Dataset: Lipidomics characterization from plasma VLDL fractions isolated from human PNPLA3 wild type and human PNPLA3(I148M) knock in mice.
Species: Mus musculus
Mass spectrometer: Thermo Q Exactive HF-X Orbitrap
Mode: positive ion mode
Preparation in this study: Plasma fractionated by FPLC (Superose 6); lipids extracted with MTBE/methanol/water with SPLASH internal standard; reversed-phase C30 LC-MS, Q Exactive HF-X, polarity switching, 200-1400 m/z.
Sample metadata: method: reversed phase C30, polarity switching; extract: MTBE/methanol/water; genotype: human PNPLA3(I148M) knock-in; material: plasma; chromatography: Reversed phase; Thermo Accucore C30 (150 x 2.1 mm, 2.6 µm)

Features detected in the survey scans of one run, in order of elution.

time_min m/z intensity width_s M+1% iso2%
3.67 461.3237 1.6e5 10 - -
3.67 352.2844 1.4e5 10 - -
3.67 440.3719 1.2e5 6 - -
3.67 383.2787 1.0e5 9 - -
3.69 339.2524 1.5e5 8 - -
3.69 395.3153 1.4e5 7 - -
3.73 368.3157 9.7e4 17 - -
4.21 447.2484 1.5e5 10 - -
4.21 425.2668 1.1e5 12 - -
4.22 407.2556 1.4e5 11 - -
4.24 299.2581 1.3e5 16 - -
4.33 554.1764 2.2e5 20 51 29
4.35 368.4251 1.6e5 40 - -
4.35 371.1013 1.4e5 23 32 -
4.40 666.4345 1.2e5 12 - -
4.43 314.3416 3.1e5 7 21 -
4.70 650.4395 1.1e5 21 48 -
4.75 270.3155 1.8e5 7 - -
5.00 325.2712 3.0e5 10 - -
5.48 383.4441 4.3e5 86 - -
5.61 474.3904 3.0e5 15 29 -
5.61 431.3843 3.0e5 15 22 -
5.61 209.1536 2.8e5 20 - -
5.61 430.3640 2.6e5 16 28 -
5.63 448.3375 9.5e4 79 - -
5.70 305.1569 1.3e5 8 - -
5.85 608.4736 1.2e5 8 - -
5.92 564.4471 1.3e5 8 - -
6.03 520.4211 1.9e5 6 33 -
6.03 201.0082 1.1e5 5 - -
6.09 628.1950 2.8e5 16 54 41
6.10 339.2869 4.2e5 9 21 -
6.10 317.3048 1.3e5 8 - -
6.12 476.3947 1.4e5 7 - -
6.53 689.5244 1.5e5 65 - -
6.55 717.6124 1.6e5 79 41 -
6.55 252.1446 1.4e5 53 - -
6.55 398.3626 1.0e5 305 - -
6.56 470.3509 1.1e5 21 - -
6.62 747.5662 1.7e5 56 - -
6.62 425.3665 1.7e5 83 - -
6.62 448.3376 1.1e5 50 - -
6.63 834.6155 1.5e5 51 - -
6.65 384.3470 3.1e5 121 - -
6.65 776.5731 1.9e5 51 - -
6.65 386.3264 1.1e5 66 - -
6.66 716.5519 3.1e5 199 - -
6.66 804.6049 1.4e5 59 - -
6.68 319.2841 1.7e5 81 - -
6.69 528.4379 9.5e4 54 - -
6.71 208.1695 1.1e5 146 - -
6.72 269.2103 1.2e5 80 - -
6.72 265.2021 9.5e4 135 - -
6.75 422.3840 9.8e4 35 - -
6.77 230.1394 1.1e5 26 - -
6.78 350.2983 1.2e5 93 - -
6.78 328.2845 1.2e5 88 - -
6.78 279.1064 1.0e5 46 - -
6.80 497.4242 2.6e5 98 - -
6.80 791.5925 1.3e5 44 - -
6.80 211.1692 1.0e5 141 - -
6.80 226.0992 9.5e4 32 - -
6.81 454.2926 4.0e5 9 31 -
6.81 265.0034 1.3e5 423 - -
6.81 381.3403 1.1e5 72 - -
6.81 761.5822 1.1e5 58 - -
6.83 436.3417 2.6e5 12 32 -
6.83 479.3481 2.5e5 9 - -
6.83 429.2400 2.0e5 7 - -
6.83 279.1580 1.4e5 153 - -
6.83 803.5439 1.3e5 6 - -
6.83 733.5504 1.0e5 141 - -
6.83 529.3252 9.4e4 16 - -
6.84 435.3218 1.0e5 11 - -
6.84 309.2033 1.0e5 8 - -
6.86 688.5209 3.8e5 261 - -
6.86 659.5137 3.2e5 240 - -
6.86 470.3507 1.1e5 19 - -
6.87 363.3102 1.8e5 74 - -
6.87 409.3716 1.3e5 93 - -
6.87 291.2533 1.1e5 60 - -
6.88 339.1389 9.7e4 108 - -
6.90 732.5469 2.6e5 50 - -
6.90 453.3980 1.8e5 80 - -
6.90 327.2017 9.6e4 5 - -
6.93 347.0580 9.5e4 24 - -
6.94 371.3154 3.9e5 6 26 -
6.94 388.3420 2.4e5 6 - -
6.94 469.3930 2.2e5 56 - -
6.94 496.3853 1.2e5 73 - -
6.94 323.2190 9.8e4 57 - -
6.96 370.3315 1.0e5 50 - -
6.99 293.1721 9.5e4 30 - -
7.00 256.0867 3.6e5 4 - -
7.00 585.4770 2.7e5 77 - -
7.00 228.0074 1.9e5 5 - -
7.00 224.0117 1.6e5 19 - -
7.02 746.5627 3.9e5 235 - -
7.02 760.5783 2.2e5 197 - -
7.02 720.6526 1.3e5 39 - -
7.03 790.5894 2.6e5 58 - -
7.03 227.1005 9.8e4 36 - -
7.05 629.5030 2.3e5 92 - -
7.05 351.3296 1.8e5 95 - -
7.05 265.2386 1.1e5 48 - -
7.05 572.4640 1.1e5 50 - -
7.05 385.3505 1.0e5 9 - -
7.06 406.3527 1.0e5 78 - -
7.08 717.5559 1.4e5 87 - -
7.09 216.1456 1.1e5 17 - -
7.14 224.9572 9.9e4 11 - -
7.15 364.3420 2.6e5 583 - -
7.15 392.3367 1.1e5 39 - -
7.15 748.6840 1.0e5 24 - -
7.15 762.6932 9.4e4 15 - -
7.16 420.3681 1.8e5 92 - -
7.16 286.2375 1.1e5 13 - -
7.16 421.3519 1.1e5 67 - -
7.16 339.3733 1.0e5 72 - -
7.16 283.1877 9.5e4 38 - -
7.18 541.4508 3.1e5 195 - -
7.18 364.3054 1.4e5 210 - -
7.18 572.4636 1.1e5 10 - -
7.18 405.1254 1.1e5 60 - -
7.18 528.4383 1.1e5 6 - -
7.19 466.3760 9.6e4 5 - -
7.21 673.5293 1.9e5 65 - -
7.22 406.3291 3.9e5 119 - -
7.22 392.3733 1.3e5 9 - -
7.22 476.3066 1.0e5 52 - -
7.22 681.5966 1.0e5 14 - -
7.24 225.1960 1.0e5 9 - -
7.28 716.6302 1.8e5 34 - -
7.28 432.2381 1.0e5 21 - -
7.30 683.6091 4.0e5 44 50 21
7.30 769.7143 1.7e5 90 - -
7.30 760.6966 1.5e5 11 - -
7.30 786.6857 1.3e5 41 - -
7.30 290.2839 1.1e5 5 - -
7.31 791.6892 1.9e5 43 - -
7.31 759.6734 1.9e5 20 - -
7.31 211.0926 1.0e5 19 - -
7.31 739.7040 9.9e4 35 - -
7.33 666.6013 1.9e5 38 - -
7.33 701.6907 1.1e5 44 - -
7.33 291.2722 1.0e5 8 - -
7.33 231.1349 9.4e4 10 - -
7.34 353.3024 2.1e5 6 - -
7.34 437.3608 2.1e5 72 - -
7.34 726.6112 1.7e5 26 - -
7.34 680.6384 1.5e5 76 - -
7.36 739.5735 4.0e5 45 52 -
7.36 760.6663 2.5e5 49 - -
7.36 761.6931 2.2e5 31 - -
7.36 407.3339 1.3e5 127 - -
7.36 740.7002 1.3e5 40 - -
7.37 875.7560 1.5e5 20 58 -
7.37 855.7874 9.8e4 9 - -
7.37 224.9577 9.7e4 59 - -
7.37 707.1691 9.5e4 7 - -
7.39 702.2140 4.3e5 8 63 54
7.39 679.6355 3.2e5 43 - -
7.39 408.3321 1.4e5 113 - -
7.39 719.6089 9.5e4 20 - -
7.40 725.6876 2.6e5 78 46 -
7.40 476.3066 1.0e5 12 - -
7.42 287.1465 1.3e5 112 - -
7.48 478.4104 1.3e5 108 - -
7.48 319.0336 9.5e4 15 - -
7.49 256.0868 3.4e5 5 - -
7.49 381.3403 1.0e5 57 - -
7.49 283.1876 9.7e4 11 - -
7.52 683.6090 3.9e5 42 - -
7.52 876.7603 9.6e4 11 - -
7.54 701.5473 1.1e5 9 - -
7.55 218.2115 9.6e4 8 - -
7.57 455.2962 1.1e5 75 - -
7.57 266.1385 1.1e5 228 - -
7.58 665.5972 3.4e5 35 - -
7.58 249.1706 1.1e5 109 - -
7.60 720.6529 1.1e5 36 - -
7.60 517.2566 1.0e5 36 - -
7.65 215.1755 1.1e5 19 - -
7.65 740.7005 1.0e5 11 - -
7.65 368.3158 9.8e4 34 - -
7.67 471.4240 1.0e5 12 - -
7.70 760.6968 1.3e5 40 - -
7.70 706.6419 1.0e5 11 - -
7.70 786.6857 1.0e5 60 - -
7.71 492.4026 2.2e5 16 - -
7.71 225.1961 1.0e5 85 - -
7.71 230.1394 9.6e4 85 - -
7.73 270.2426 2.1e5 108 - -
7.73 761.6928 1.9e5 29 - -
7.77 726.6926 1.1e5 15 - -
7.77 429.3188 1.0e5 19 - -
7.77 291.2535 9.8e4 18 - -
7.77 368.4251 9.6e4 22 - -
7.79 475.3935 9.9e4 70 - -
7.79 487.3606 9.8e4 41 - -
7.79 266.1474 9.8e4 92 - -
7.79 386.3265 9.4e4 25 - -
7.80 218.2115 1.2e5 96 - -
7.80 224.0117 1.0e5 11 - -
7.86 256.2270 1.1e5 91 - -
7.88 266.2226 9.4e4 30 - -
7.89 476.3068 1.0e5 19 - -
7.93 355.3682 9.5e4 34 - -
7.95 370.3316 9.6e4 46 - -
7.98 419.3152 1.5e5 81 - -
8.01 423.3450 2.2e5 149 - -
8.01 346.0556 1.0e5 31 - -
8.01 263.1497 9.5e4 11 - -
8.02 717.6134 1.0e5 15 - -
8.04 405.1255 1.1e5 18 - -
8.05 441.2977 1.7e5 58 - -
8.11 215.2199 9.5e4 35 - -
8.13 283.2243 2.0e5 241 - -
8.14 267.1930 1.0e5 87 - -
8.17 339.3451 3.8e5 141 - -
8.17 256.0867 1.3e5 12 - -
8.17 368.3157 9.7e4 21 - -
8.20 666.6023 1.1e5 28 - -
8.23 697.6578 1.1e5 23 - -
8.24 312.3258 2.1e5 8 - -
8.26 730.6542 2.7e5 60 - -
8.26 361.3271 1.3e5 55 - -
8.26 675.6766 9.5e4 11 - -
8.30 378.3211 9.8e4 12 - -
8.35 751.6335 2.9e5 27 - -
8.36 225.0653 1.2e5 12 - -
8.36 337.1378 9.8e4 38 - -
8.38 223.0699 2.9e5 12 - -
8.39 752.6364 1.6e5 22 - -
8.41 277.0693 1.9e5 26 - -
8.41 709.6824 1.6e5 20 44 -
8.42 731.6613 1.7e5 26 - -
8.42 211.0926 1.2e5 85 - -
8.42 335.2192 1.1e5 62 - -
8.44 470.4207 3.2e5 12 36 -
8.44 313.1619 1.0e5 185 - -
8.45 230.1751 1.0e5 107 - -
8.45 305.0290 9.9e4 129 - -
8.47 492.4028 3.0e5 9 28 -
8.55 487.3606 1.0e5 12 - -
8.58 675.6769 1.0e5 27 - -
8.58 781.1885 9.8e4 4 - -
8.58 269.2101 9.7e4 76 - -
8.60 776.2331 3.1e5 8 76 65
8.60 229.1046 9.6e4 75 - -
8.67 689.5245 1.1e5 123 - -
8.67 277.2019 9.4e4 53 - -
8.72 280.0966 1.0e5 12 - -
8.78 404.3313 1.2e5 173 - -
8.79 673.5294 1.1e5 144 - -
8.85 656.5099 1.1e5 12 - -
9.04 225.1961 9.4e4 25 - -
9.07 251.2230 1.0e5 49 - -
9.09 448.3998 9.7e4 49 - -
9.10 227.1005 1.1e5 112 - -
9.13 432.2382 9.8e4 97 - -
9.25 328.2845 9.5e4 158 - -
9.31 256.0868 1.2e5 64 - -
9.42 241.0696 9.6e4 144 - -
9.50 333.1525 9.6e4 44 - -
9.51 512.5040 1.7e5 52 - -
9.54 307.2489 1.1e5 68 - -
9.57 447.3451 1.6e5 68 - -
9.57 626.2159 1.0e5 9 - -
9.60 340.3575 1.1e5 4 - -
9.62 265.0907 9.7e4 180 - -
9.63 786.6324 3.0e5 9 - -
9.63 288.9218 2.2e5 201 - -
9.65 203.1504 9.8e4 165 - -
9.68 787.6348 1.6e5 8 - -
9.73 215.1755 1.2e5 106 - -
9.73 339.3733 9.9e4 197 - -
9.75 313.1167 9.8e4 128 - -
9.75 216.1594 9.4e4 13 - -
9.82 262.2376 1.0e5 76 - -
9.84 850.2516 2.6e5 7 77 66
9.88 769.6087 1.2e5 12 - -
9.97 266.1475 1.1e5 146 - -
9.99 338.2174 1.0e5 230 - -
10.03 333.2397 1.0e5 173 - -
10.07 455.3773 1.3e5 350 - -
10.09 395.3500 4.1e5 88 - -
10.09 786.6326 3.5e5 9 37 -
10.09 309.1672 1.2e5 191 - -
10.09 309.1305 1.1e5 167 - -
10.10 204.1343 9.8e4 37 - -
10.12 228.1456 1.2e5 233 - -
10.13 306.0312 1.1e5 288 - -
10.16 528.4991 1.0e5 54 - -
10.18 746.6615 1.7e5 44 - -
10.19 675.6234 1.7e5 39 - -
10.21 322.2526 2.0e5 42 - -
10.21 294.9388 1.2e5 272 - -
10.21 220.9346 1.1e5 228 - -
10.21 222.1348 1.1e5 168 - -
10.21 227.1006 1.1e5 64 - -
10.21 266.2226 9.5e4 30 - -
10.25 457.2773 1.8e5 173 - -
10.25 546.4886 1.3e5 73 - -
10.25 318.3002 1.2e5 133 - -
10.25 242.1611 9.8e4 20 - -
10.25 577.5672 9.7e4 53 - -
10.25 695.5492 9.5e4 19 - -
10.27 674.6200 3.7e5 37 - -
10.27 638.6280 2.8e5 37 - -
10.27 730.6527 1.0e5 49 - -
10.30 215.1390 9.8e4 25 - -
10.30 834.6151 9.4e4 25 - -
10.32 745.6573 4.0e5 55 - -
10.32 421.3519 1.3e5 181 - -
10.34 239.0801 9.8e4 14 - -
10.34 457.3502 9.4e4 4 - -
10.35 660.6090 2.5e5 33 - -
10.35 378.3211 1.0e5 24 - -
10.37 512.3012 9.6e4 146 - -
10.40 327.2016 9.8e4 49 - -
10.41 267.1930 1.0e5 96 - -
10.44 639.5826 1.9e5 37 56 -
10.44 480.5506 1.1e5 4 - -
10.46 240.1705 1.0e5 92 - -
10.47 285.2981 9.4e4 23 - -
10.49 800.5922 1.2e5 9 - -
10.53 321.2038 1.1e5 25 - -
10.53 806.5545 9.5e4 6 - -
10.55 323.1456 1.1e5 196 - -
10.56 553.3901 3.1e5 8 46 -
10.58 256.0869 1.2e5 25 - -
10.58 701.5616 1.0e5 7 - -
10.59 429.3186 1.0e5 65 - -
10.59 378.3210 9.4e4 15 - -
10.62 235.1915 9.4e4 73 - -
10.69 305.0290 1.2e5 10 - -
10.69 217.1196 9.5e4 4 - -
10.72 512.3010 1.0e5 12 - -
10.77 267.1930 1.1e5 16 - -
10.80 874.5575 1.4e5 4 - -
10.80 295.2127 1.1e5 231 - -
10.81 663.6403 1.7e5 37 - -
10.81 254.1609 1.5e5 344 - -
10.83 705.5910 3.0e5 42 - -
10.83 240.1898 1.1e5 63 - -
10.83 834.6154 9.7e4 19 - -
10.84 385.2925 1.2e5 62 - -
10.84 265.1773 9.6e4 49 - -
10.84 221.1013 9.5e4 8 - -
10.87 684.6124 3.4e5 48 - -
10.87 301.1619 1.3e5 335 - -
10.88 746.6759 1.1e5 12 - -
10.90 328.2845 1.1e5 35 - -
10.90 280.0966 9.4e4 42 - -
10.93 494.4764 2.3e5 258 - -
10.93 800.5926 1.4e5 8 - -
10.93 215.1755 9.5e4 15 - -
10.94 706.5942 1.7e5 42 - -
10.94 280.1760 1.2e5 340 - -
10.94 318.3002 9.6e4 67 - -
10.96 319.0337 9.5e4 29 - -
11.00 270.1558 1.2e5 154 - -
11.02 339.3733 1.1e5 12 - -
11.03 335.2191 1.0e5 39 - -
11.05 255.0750 1.2e5 87 - -
11.05 277.2019 9.8e4 11 - -
11.06 924.2705 2.0e5 7 71 80
11.09 281.1221 1.5e5 270 - -
11.09 231.1350 1.2e5 258 - -
11.09 313.1619 9.7e4 36 - -
11.14 353.2297 9.6e4 59 - -
11.15 229.1047 1.2e5 168 - -
11.18 671.6087 1.2e5 32 - -
11.18 431.3846 9.5e4 13 - -
11.19 517.2566 1.1e5 213 - -
11.21 756.5544 2.1e5 16 52 -
11.21 321.2036 1.0e5 63 - -
11.27 266.1385 1.2e5 59 - -
11.28 267.1569 1.3e5 315 - -
11.30 218.1081 1.1e5 30 - -
11.30 807.5732 1.0e5 11 - -
11.31 245.1720 1.6e5 244 - -
11.34 806.5705 1.8e5 13 - -
11.36 258.1561 1.2e5 172 - -
11.37 225.1961 9.5e4 30 - -
11.45 331.2090 1.1e5 15 - -
11.47 540.5357 1.8e5 36 - -
11.47 432.2382 1.0e5 73 - -
11.47 245.1361 1.0e5 11 - -
11.49 780.5547 1.1e5 8 - -
11.50 285.2981 9.5e4 30 - -
11.52 216.1456 1.4e5 186 - -
11.52 746.6766 1.1e5 23 - -
11.52 287.1827 9.8e4 74 - -
11.56 782.5699 2.9e5 10 40 -
11.62 356.9092 1.5e5 335 - -
11.62 269.1607 1.4e5 65 - -
11.62 225.1605 9.4e4 11 - -
11.64 257.1721 1.5e5 231 - -
